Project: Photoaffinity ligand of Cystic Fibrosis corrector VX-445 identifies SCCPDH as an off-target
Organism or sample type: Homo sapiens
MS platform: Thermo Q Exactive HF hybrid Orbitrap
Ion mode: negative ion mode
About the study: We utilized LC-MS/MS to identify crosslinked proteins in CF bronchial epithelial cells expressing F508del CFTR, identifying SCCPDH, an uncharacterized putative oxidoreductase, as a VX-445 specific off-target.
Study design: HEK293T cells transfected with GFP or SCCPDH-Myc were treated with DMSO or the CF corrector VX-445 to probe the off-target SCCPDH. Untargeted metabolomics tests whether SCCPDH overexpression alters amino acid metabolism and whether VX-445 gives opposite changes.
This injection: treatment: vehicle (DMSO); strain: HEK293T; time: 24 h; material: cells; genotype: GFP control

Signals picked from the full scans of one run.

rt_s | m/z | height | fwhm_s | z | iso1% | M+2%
161 | 337.010 | 2.4e4 | 2 | - | - | -
161 | 85.029 | 1.2e5 | 4 | - | - | -
161 | 499.020 | 2.5e4 | 13 | - | - | -
162 | 187.048 | 6.5e4 | 5 | - | - | -
162 | 223.019 | 3.1e4 | 25 | - | - | -
162 | 180.812 | 3.1e4 | 8 | - | - | -
162 | 204.989 | 2.8e4 | 3 | - | - | -
162 | 467.014 | 2.7e4 | 3 | - | - | -
162 | 214.993 | 3.2e4 | 22 | - | - | -
162 | 94.995 | 5.6e4 | 8 | - | - | -
162 | 353.004 | 2.9e4 | 12 | - | - | -
162 | 115.020 | 2.1e5 | 3 | - | - | -
162 | 862.555 | 7.0e4 | 7 | - | - | -
162 | 439.002 | 2.9e4 | 5 | - | - | -
162 | 495.028 | 2.3e4 | 19 | - | - | -
163 | 305.003 | 2.8e4 | 28 | - | - | -
163 | 403.021 | 2.8e4 | 26 | - | - | -
163 | 501.036 | 2.8e4 | 18 | - | - | -
163 | 531.009 | 2.7e4 | 13 | - | - | -
163 | 597.018 | 2.7e4 | 9 | - | - | -
163 | 549.018 | 2.4e4 | 3 | - | - | -
163 | 178.815 | 9.6e4 | 12 | - | - | -
163 | 469.029 | 3.4e4 | 22 | - | - | -
163 | 206.988 | 2.9e4 | 30 | - | - | -
163 | 537.017 | 2.9e4 | 8 | - | - | -
163 | 316.986 | 2.5e4 | 8 | - | - | -
163 | 222.764 | 1.0e5 | 11 | - | - | -
163 | 220.766 | 4.6e4 | 9 | - | - | -
163 | 417.000 | 3.4e4 | 4 | - | - | -
163 | 461.006 | 3.1e4 | 7 | - | - | -
163 | 421.012 | 2.7e4 | 49 | - | - | -
163 | 369.035 | 2.6e4 | 21 | - | - | -
163 | 447.009 | 2.3e4 | 17 | - | - | -
164 | 321.018 | 4.1e4 | 6 | - | - | -
164 | 212.997 | 2.8e4 | 3 | - | - | -
164 | 459.027 | 2.5e4 | 3 | - | - | -
164 | 380.999 | 2.6e4 | 13 | - | - | -
165 | 90.010 | 6.2e4 | 2 | - | - | -
165 | 374.989 | 2.5e4 | 10 | - | - | -
165 | 503.015 | 2.3e4 | 12 | - | - | -
165 | 109.040 | 4.6e4 | 1 | - | - | -
165 | 427.021 | 2.4e4 | 16 | - | - | -
165 | 204.791 | 4.7e4 | 7 | - | - | -
165 | 437.022 | 4.6e4 | 30 | - | - | -
165 | 244.985 | 2.3e4 | 6 | - | - | -
166 | 836.539 | 6.1e4 | 12 | - | - | -
166 | 828.564 | 3.1e4 | 13 | - | - | -
166 | 208.786 | 3.0e4 | 8 | - | - | -
166 | 533.005 | 2.7e4 | 8 | - | - | -
166 | 849.550 | 2.4e4 | 8 | - | - | -
166 | 176.817 | 6.3e4 | 13 | - | - | -
166 | 889.581 | 3.1e4 | 11 | - | - | -
166 | 563.016 | 2.8e4 | 3 | - | - | -
166 | 333.018 | 4.8e4 | 3 | - | - | -
166 | 274.996 | 2.8e4 | 15 | - | - | -
166 | 865.573 | 2.6e4 | 7 | - | - | -
166 | 384.994 | 2.6e4 | 9 | - | - | -
166 | 485.024 | 2.4e4 | 20 | - | - | -
166 | 493.012 | 2.3e4 | 9 | - | - | -
166 | 451.022 | 2.3e4 | 11 | - | - | -
166 | 835.536 | 1.3e5 | 13 | - | - | -
166 | 451.039 | 3.3e4 | 19 | - | - | -
166 | 389.005 | 3.0e4 | 20 | - | - | -
166 | 180.813 | 2.6e4 | 2 | - | - | -
166 | 583.039 | 2.3e4 | 2 | - | - | -
167 | 242.064 | 4.5e4 | 5 | - | - | -
167 | 180.812 | 2.7e4 | 4 | - | - | -
167 | 212.997 | 2.5e4 | 1 | - | - | -
167 | 466.997 | 2.4e4 | 14 | - | - | -
167 | 88.040 | 2.2e5 | 6 | - | - | -
167 | 864.571 | 6.9e4 | 12 | - | - | -
167 | 443.015 | 2.5e4 | 13 | - | - | -
168 | 589.032 | 2.3e4 | 11 | - | - | -
168 | 863.568 | 1.3e5 | 12 | - | - | -
168 | 106.040 | 1.1e5 | 2 | - | - | -
168 | 160.842 | 1.1e5 | 2 | - | - | -
168 | 190.060 | 3.4e4 | 10 | - | - | -
168 | 189.040 | 3.1e4 | 6 | - | - | -
168 | 807.504 | 2.4e4 | 7 | - | - | -
168 | 349.013 | 3.3e4 | 20 | - | - | -
168 | 397.030 | 2.5e4 | 3 | - | - | -
168 | 256.985 | 2.3e4 | 11 | - | - | -
169 | 415.002 | 2.5e4 | 13 | - | - | -
169 | 365.024 | 2.6e4 | 10 | - | - | -
169 | 140.985 | 3.8e4 | 10 | - | - | -
169 | 265.010 | 2.4e4 | 19 | - | - | -
169 | 313.012 | 2.4e4 | 5 | - | - | -
171 | 188.061 | 1.2e5 | 9 | - | - | -
172 | 162.838 | 1.9e5 | 6 | - | - | -
172 | 134.046 | 1.8e5 | 4 | - | - | -
172 | 106.040 | 1.4e5 | 1 | - | - | -
173 | 180.917 | 2.4e4 | 21 | - | - | -
174 | 106.041 | 1.1e5 | 1 | - | - | -
174 | 187.860 | 6.2e4 | 20 | - | - | -
174 | 141.867 | 2.7e4 | 21 | - | - | -
174 | 406.996 | 2.3e4 | 3 | - | - | -
174 | 132.867 | 1.8e5 | 15 | - | - | -
174 | 162.838 | 2.5e5 | 4 | - | - | -
174 | 164.835 | 7.8e4 | 20 | - | - | -
175 | 160.841 | 2.4e5 | 17 | - | - | -
175 | 134.046 | 2.3e5 | 8 | - | - | -
175 | 218.988 | 3.5e4 | 6 | - | - | -
176 | 178.920 | 6.9e4 | 28 | - | - | -
176 | 313.052 | 3.8e4 | 20 | - | - | -
176 | 189.857 | 4.5e4 | 16 | - | - | -
176 | 208.984 | 2.7e4 | 11 | - | - | -
176 | 94.995 | 5.3e4 | 35 | - | - | -
177 | 526.165 | 2.7e4 | 7 | - | - | -
178 | 162.022 | 7.0e4 | 6 | - | - | -
179 | 189.033 | 1.4e5 | 5 | - | - | -
179 | 155.045 | 4.1e4 | 4 | - | - | -
179 | 218.988 | 3.0e4 | 4 | - | - | -
181 | 89.040 | 2.5e4 | 3 | - | - | -
182 | 186.045 | 1.3e5 | 7 | - | - | -
182 | 265.083 | 8.9e4 | 5 | - | - | -
182 | 106.041 | 7.2e4 | 1 | - | - | -
182 | 134.046 | 1.8e5 | 24 | - | - | -
182 | 160.061 | 1.6e5 | 3 | - | - | -
182 | 135.030 | 1.1e5 | 12 | - | - | -
182 | 146.965 | 3.0e4 | 20 | - | - | -
183 | 174.001 | 4.7e4 | 23 | - | - | -
184 | 106.040 | 1.1e5 | 1 | - | - | -
184 | 146.982 | 4.3e4 | 24 | - | - | -
185 | 162.838 | 1.8e5 | 2 | - | - | -
185 | 192.033 | 2.3e4 | 8 | - | - | -
186 | 106.041 | 1.2e5 | 1 | - | - | -
187 | 147.029 | 2.7e4 | 5 | - | - | -
189 | 218.988 | 3.0e4 | 12 | - | - | -
189 | 132.867 | 1.6e5 | 5 | - | - | -
189 | 334.097 | 2.7e4 | 9 | - | - | -
190 | 106.040 | 8.4e4 | 1 | - | - | -
190 | 306.058 | 6.1e4 | 13 | - | - | -
190 | 333.094 | 1.9e5 | 11 | - | - | -
191 | 289.068 | 3.9e4 | 11 | - | - | -
191 | 106.041 | 5.5e4 | 1 | - | - | -
192 | 279.039 | 1.4e5 | 12 | - | - | -
192 | 356.121 | 2.4e5 | 10 | 1 | 14 | -
192 | 157.011 | 9.5e4 | 30 | - | - | -
193 | 302.066 | 1.5e5 | 15 | - | - | -
193 | 243.062 | 1.4e5 | 12 | 1 | 11 | -
193 | 162.041 | 4.7e4 | 13 | - | - | -
193 | 313.098 | 4.2e4 | 13 | - | - | -
194 | 106.040 | 1.2e5 | 1 | - | - | -
194 | 329.085 | 4.9e4 | 16 | - | - | -
194 | 357.055 | 3.9e4 | 12 | - | - | -
194 | 281.036 | 4.6e4 | 12 | - | - | -
195 | 106.041 | 1.7e5 | 1 | - | - | -
197 | 304.063 | 5.1e4 | 15 | - | - | -
197 | 175.024 | 3.1e4 | 5 | - | - | -
197 | 331.078 | 6.3e4 | 6 | 1 | 16 | -
198 | 380.082 | 2.5e4 | 12 | - | - | -
198 | 154.995 | 3.8e4 | 15 | - | - | -
199 | 199.022 | 1.3e5 | 17 | 1 | 9 | -
199 | 354.106 | 1.5e5 | 7 | 1 | 17 | -
199 | 201.088 | 3.7e4 | 6 | - | - | -
200 | 144.967 | 3.0e4 | 12 | - | - | -
201 | 230.959 | 3.5e4 | 13 | - | - | -
201 | 171.946 | 3.7e4 | 54 | - | - | -
201 | 227.937 | 2.5e4 | 10 | - | - | -
201 | 197.006 | 1.5e5 | 10 | - | - | -
202 | 151.025 | 1.9e5 | 12 | - | - | -
203 | 200.986 | 3.0e4 | 5 | - | - | -
204 | 106.041 | 4.5e4 | 1 | - | - | -
205 | 371.086 | 3.0e4 | 6 | - | - | -
205 | 171.986 | 2.6e4 | 15 | - | - | -
205 | 146.965 | 2.8e4 | 11 | - | - | -
205 | 261.088 | 2.2e5 | 8 | - | - | -
209 | 162.838 | 1.5e5 | 35 | - | - | -
212 | 75.009 | 5.0e4 | 24 | - | - | -
213 | 106.041 | 5.5e4 | 1 | - | - | -
215 | 114.030 | 2.8e4 | 9 | - | - | -
215 | 157.036 | 2.4e5 | 12 | 1 | 5 | -
218 | 106.041 | 1.1e5 | 1 | - | - | -
219 | 146.982 | 3.5e4 | 18 | - | - | -
220 | 173.045 | 7.5e4 | 7 | - | - | -
223 | 146.965 | 3.7e4 | 19 | - | - | -
227 | 307.112 | 5.7e4 | 9 | - | - | -
230 | 116.034 | 2.9e4 | 7 | - | - | -
230 | 224.999 | 3.7e4 | 17 | - | - | -
230 | 282.156 | 2.3e4 | 9 | - | - | -
231 | 201.038 | 2.3e5 | 17 | 1 | 7 | -
232 | 157.011 | 1.6e5 | 27 | - | - | -
232 | 245.114 | 3.8e4 | 6 | - | - | -
232 | 257.089 | 4.1e4 | 8 | - | - | -
232 | 248.960 | 2.5e4 | 9 | - | - | -
232 | 194.103 | 1.6e5 | 10 | 1 | 9 | -
233 | 106.040 | 7.6e4 | 1 | - | - | -
233 | 146.938 | 7.0e4 | 28 | - | - | -
233 | 146.923 | 3.4e4 | 32 | - | - | -
233 | 187.041 | 2.5e4 | 15 | - | - | -
234 | 347.121 | 5.0e4 | 8 | - | - | -
234 | 180.972 | 2.9e4 | 11 | - | - | -
234 | 174.001 | 1.0e5 | 16 | - | - | -
234 | 94.981 | 8.5e4 | 8 | - | - | -
235 | 212.998 | 2.5e4 | 3 | - | - | -
235 | 129.975 | 2.4e4 | 11 | - | - | -
235 | 162.998 | 3.8e4 | 18 | - | - | -
236 | 387.026 | 4.1e4 | 19 | - | - | -
236 | 192.928 | 3.6e4 | 28 | - | - | -
236 | 175.024 | 2.8e4 | 5 | - | - | -
